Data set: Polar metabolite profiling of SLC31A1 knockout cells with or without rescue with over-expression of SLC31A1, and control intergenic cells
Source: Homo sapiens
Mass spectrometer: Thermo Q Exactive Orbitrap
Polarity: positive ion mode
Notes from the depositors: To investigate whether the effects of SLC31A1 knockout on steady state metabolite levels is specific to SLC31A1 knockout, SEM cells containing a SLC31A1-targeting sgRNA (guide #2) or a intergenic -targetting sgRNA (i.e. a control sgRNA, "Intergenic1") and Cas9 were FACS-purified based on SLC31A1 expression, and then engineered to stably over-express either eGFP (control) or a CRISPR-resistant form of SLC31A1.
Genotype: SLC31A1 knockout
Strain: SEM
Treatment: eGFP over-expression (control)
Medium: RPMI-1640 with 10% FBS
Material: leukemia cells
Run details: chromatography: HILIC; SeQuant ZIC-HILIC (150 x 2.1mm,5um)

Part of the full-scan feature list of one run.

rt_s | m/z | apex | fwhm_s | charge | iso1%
4 | 152.118 | 3.4e5 | 7 | - | -
10 | 233.915 | 3.6e5 | 15 | - | -
10 | 235.913 | 3.2e5 | 18 | - | -
13 | 128.118 | 1.0e6 | 6 | - | -
17 | 194.118 | 4.0e5 | 6 | - | -
43 | 119.081 | 1.3e6 | 9 | - | -
43 | 87.092 | 9.6e5 | 7 | - | -
43 | 128.118 | 8.1e5 | 7 | - | -
43 | 86.079 | 3.5e5 | 16 | - | -
43 | 86.084 | 3.4e5 | 27 | - | -
50 | 141.077 | 7.2e5 | 6 | - | -
50 | 117.066 | 6.7e5 | 6 | - | -
50 | 194.118 | 4.5e5 | 50 | - | -
50 | 222.135 | 2.9e5 | 6 | - | -
50 | 233.114 | 2.7e5 | 6 | - | -
52 | 199.217 | 1.9e5 | 61 | - | -
67 | 119.082 | 9.3e5 | 5 | - | -
76 | 194.118 | 3.6e5 | 7 | - | -
82 | 119.081 | 8.9e5 | 10 | - | -
85 | 103.087 | 2.5e6 | 10 | - | -
85 | 126.102 | 2.1e6 | 15 | - | -
85 | 87.092 | 1.2e6 | 7 | - | -
85 | 153.113 | 1.1e6 | 13 | - | -
85 | 128.118 | 9.3e5 | 10 | - | -
85 | 142.097 | 7.4e5 | 13 | - | -
85 | 211.180 | 5.3e5 | 58 | - | -
85 | 99.092 | 4.0e5 | 13 | - | -
85 | 139.123 | 3.0e5 | 34 | - | -
85 | 257.150 | 2.9e5 | 10 | - | -
85 | 157.170 | 1.7e5 | 48 | - | -
90 | 193.108 | 2.4e6 | 11 | - | -
90 | 175.098 | 2.2e6 | 11 | - | -
90 | 164.093 | 2.1e6 | 11 | - | -
90 | 155.093 | 2.0e6 | 7 | - | -
90 | 139.098 | 1.9e6 | 11 | - | -
90 | 202.109 | 1.8e6 | 11 | - | -
90 | 220.119 | 1.7e6 | 11 | - | -
90 | 123.066 | 1.7e6 | 11 | - | -
90 | 181.108 | 1.7e6 | 11 | - | -
90 | 167.093 | 1.7e6 | 10 | - | -
90 | 178.109 | 1.6e6 | 11 | - | -
90 | 128.082 | 1.5e6 | 21 | - | -
90 | 150.102 | 1.5e6 | 10 | - | -
90 | 177.113 | 1.4e6 | 10 | - | -
90 | 169.108 | 1.4e6 | 11 | - | -
90 | 176.093 | 1.4e6 | 11 | - | -
90 | 165.077 | 1.4e6 | 11 | - | -
90 | 170.092 | 1.4e6 | 10 | - | -
90 | 188.093 | 1.4e6 | 11 | - | -
90 | 206.104 | 1.3e6 | 11 | - | -
90 | 191.093 | 1.3e6 | 11 | - | -
90 | 141.077 | 1.3e6 | 8 | - | -
90 | 232.119 | 1.2e6 | 10 | - | -
90 | 164.082 | 1.2e6 | 11 | - | -
90 | 168.113 | 1.2e6 | 10 | - | -
90 | 156.077 | 1.2e6 | 11 | - | -
90 | 205.108 | 1.2e6 | 10 | - | -
90 | 218.104 | 1.2e6 | 10 | - | -
90 | 217.120 | 1.2e6 | 5 | - | -
90 | 161.082 | 1.1e6 | 11 | - | -
90 | 189.113 | 1.1e6 | 11 | - | -
90 | 209.103 | 9.4e5 | 10 | - | -
90 | 204.124 | 9.4e5 | 10 | - | -
90 | 115.087 | 9.1e5 | 11 | - | -
90 | 178.097 | 8.9e5 | 10 | - | -
90 | 145.097 | 8.8e5 | 15 | - | -
90 | 229.120 | 8.6e5 | 5 | - | -
90 | 114.066 | 8.1e5 | 11 | - | -
90 | 187.098 | 7.9e5 | 11 | - | -
90 | 214.109 | 7.6e5 | 11 | - | -
90 | 184.108 | 7.5e5 | 10 | - | -
90 | 150.066 | 5.8e5 | 10 | - | -
90 | 228.124 | 5.7e5 | 10 | - | -
90 | 194.118 | 5.3e5 | 15 | - | -
94 | 887.564 | 2.4e6 | 16 | 1 | 53
94 | 385.274 | 1.5e6 | 10 | - | -
94 | 625.519 | 1.4e6 | 18 | 1 | 58
94 | 812.544 | 1.3e6 | 10 | 1 | 45
94 | 884.544 | 1.2e6 | 8 | - | -
94 | 909.544 | 6.2e5 | 14 | - | -
94 | 774.542 | 5.8e5 | 8 | - | -
94 | 864.574 | 4.3e5 | 11 | - | -
94 | 339.289 | 4.3e5 | 6 | - | -
95 | 902.576 | 1.9e6 | 13 | 1 | 35
95 | 577.519 | 1.4e6 | 10 | - | -
95 | 663.453 | 1.3e6 | 14 | - | -
95 | 788.543 | 1.3e6 | 24 | 1 | 65
95 | 814.560 | 1.2e6 | 21 | - | -
95 | 885.547 | 1.2e6 | 14 | 1 | 63
95 | 918.371 | 9.8e5 | 13 | 1 | 77
95 | 828.552 | 9.5e5 | 16 | - | -
95 | 901.345 | 6.8e5 | 8 | - | -
95 | 604.538 | 4.9e5 | 6 | - | -
95 | 930.605 | 4.4e5 | 13 | - | -
97 | 818.605 | 1.8e6 | 22 | 1 | 51
97 | 89.842 | 1.8e6 | 6 | - | -
97 | 880.587 | 1.6e6 | 17 | - | -
97 | 762.529 | 1.1e6 | 27 | - | -
97 | 92.509 | 9.7e5 | 19 | - | -
97 | 878.569 | 9.3e5 | 17 | - | -
97 | 654.332 | 8.6e5 | 10 | - | -
97 | 357.214 | 7.5e5 | 8 | - | -
97 | 736.527 | 5.0e5 | 19 | - | -
98 | 820.620 | 2.4e6 | 22 | - | -
98 | 820.585 | 1.7e6 | 19 | - | -
98 | 680.480 | 1.4e6 | 14 | - | -
98 | 700.572 | 1.4e6 | 19 | - | -
98 | 882.600 | 1.3e6 | 17 | 1 | 76
98 | 755.541 | 1.2e6 | 22 | - | -
98 | 818.569 | 1.1e6 | 19 | 1 | 83
98 | 436.342 | 1.0e6 | 10 | - | -
98 | 823.603 | 9.0e5 | 19 | - | -
98 | 826.630 | 8.1e5 | 21 | - | -
98 | 888.647 | 7.8e5 | 17 | - | -
98 | 741.526 | 7.7e5 | 22 | - | -
98 | 846.600 | 6.1e5 | 16 | - | -
98 | 738.507 | 6.0e5 | 22 | - | -
98 | 606.553 | 5.9e5 | 16 | - | -
98 | 92.844 | 5.7e5 | 17 | - | -
98 | 848.615 | 4.7e5 | 10 | - | -
98 | 928.592 | 3.3e5 | 8 | - | -
100 | 779.541 | 1.1e6 | 17 | - | -
100 | 279.159 | 1.1e6 | 16 | - | -
100 | 760.526 | 6.7e5 | 11 | - | -
100 | 832.241 | 6.0e5 | 8 | - | -
100 | 90.290 | 6.0e5 | 14 | - | -
100 | 434.275 | 5.2e5 | 11 | - | -
100 | 902.349 | 5.1e5 | 10 | - | -
100 | 662.512 | 4.4e5 | 10 | - | -
100 | 92.619 | 4.1e5 | 10 | - | -
102 | 89.842 | 2.0e6 | 14 | - | -
102 | 758.223 | 1.8e6 | 14 | - | -
102 | 89.841 | 1.4e6 | 19 | - | -
102 | 538.519 | 1.2e6 | 21 | - | -
102 | 881.589 | 1.2e6 | 17 | - | -
102 | 89.954 | 9.8e5 | 21 | - | -
102 | 603.535 | 8.2e5 | 24 | - | -
102 | 664.457 | 8.0e5 | 16 | - | -
102 | 727.546 | 7.0e5 | 14 | - | -
102 | 418.244 | 6.6e5 | 9 | - | -
102 | 89.730 | 6.5e5 | 14 | - | -
102 | 802.594 | 6.1e5 | 14 | - | -
102 | 166.026 | 5.6e5 | 17 | - | -
102 | 85.394 | 5.2e5 | 16 | - | -
102 | 710.512 | 5.2e5 | 10 | - | -
102 | 824.579 | 5.1e5 | 10 | - | -
102 | 87.062 | 5.1e5 | 16 | - | -
102 | 81.617 | 4.9e5 | 14 | - | -
102 | 816.587 | 4.8e5 | 14 | - | -
102 | 85.842 | 4.8e5 | 16 | - | -
102 | 89.728 | 4.7e5 | 16 | - | -
102 | 86.727 | 4.6e5 | 13 | - | -
102 | 702.511 | 4.5e5 | 13 | - | -
102 | 86.726 | 4.5e5 | 14 | - | -
102 | 87.285 | 4.4e5 | 11 | - | -
102 | 777.615 | 4.4e5 | 13 | - | -
103 | 678.507 | 2.5e6 | 21 | 1 | 45
103 | 831.572 | 2.1e6 | 17 | - | -
103 | 776.581 | 1.9e6 | 14 | 1 | 51
103 | 502.374 | 1.7e6 | 13 | 1 | 31
103 | 764.523 | 1.7e6 | 19 | 1 | 55
103 | 822.600 | 1.7e6 | 22 | - | -
103 | 716.523 | 1.7e6 | 21 | 1 | 50
103 | 759.222 | 1.6e6 | 13 | 1 | 71
103 | 822.635 | 1.3e6 | 22 | 1 | 61
103 | 86.952 | 1.1e6 | 21 | - | -
103 | 821.588 | 1.1e6 | 21 | - | -
103 | 89.618 | 1.1e6 | 21 | - | -
103 | 742.574 | 1.1e6 | 24 | 1 | 41
103 | 90.065 | 1.1e6 | 22 | - | -
103 | 786.525 | 1.0e6 | 22 | - | -
103 | 92.733 | 1.0e6 | 21 | - | -
103 | 86.950 | 9.8e5 | 19 | - | -
103 | 410.254 | 9.7e5 | 6 | - | -
103 | 82.952 | 9.3e5 | 19 | - | -
103 | 89.617 | 8.6e5 | 19 | - | -
103 | 383.258 | 7.9e5 | 9 | - | -
103 | 740.557 | 7.9e5 | 14 | - | -
103 | 870.694 | 7.7e5 | 11 | - | -
103 | 300.198 | 7.4e5 | 16 | - | -
103 | 84.732 | 7.1e5 | 21 | - | -
103 | 82.950 | 6.9e5 | 21 | - | -
103 | 852.554 | 6.8e5 | 14 | 1 | 61
103 | 774.565 | 6.7e5 | 11 | - | -
103 | 92.507 | 6.7e5 | 17 | - | -
103 | 892.679 | 6.5e5 | 13 | - | -
103 | 890.662 | 6.0e5 | 19 | - | -
103 | 87.845 | 4.9e5 | 10 | - | -
103 | 92.957 | 4.8e5 | 11 | - | -
103 | 889.650 | 4.7e5 | 13 | - | -
103 | 86.065 | 4.7e5 | 16 | - | -
103 | 78.615 | 4.5e5 | 13 | - | -
103 | 82.726 | 4.4e5 | 17 | - | -
105 | 546.400 | 2.5e6 | 14 | 1 | 29
105 | 81.393 | 2.5e6 | 22 | - | -
105 | 84.285 | 2.3e6 | 21 | - | -
105 | 778.538 | 2.2e6 | 16 | - | -
105 | 690.542 | 2.2e6 | 22 | 1 | 51
105 | 748.524 | 2.0e6 | 27 | 1 | 77
105 | 87.509 | 2.0e6 | 22 | - | -
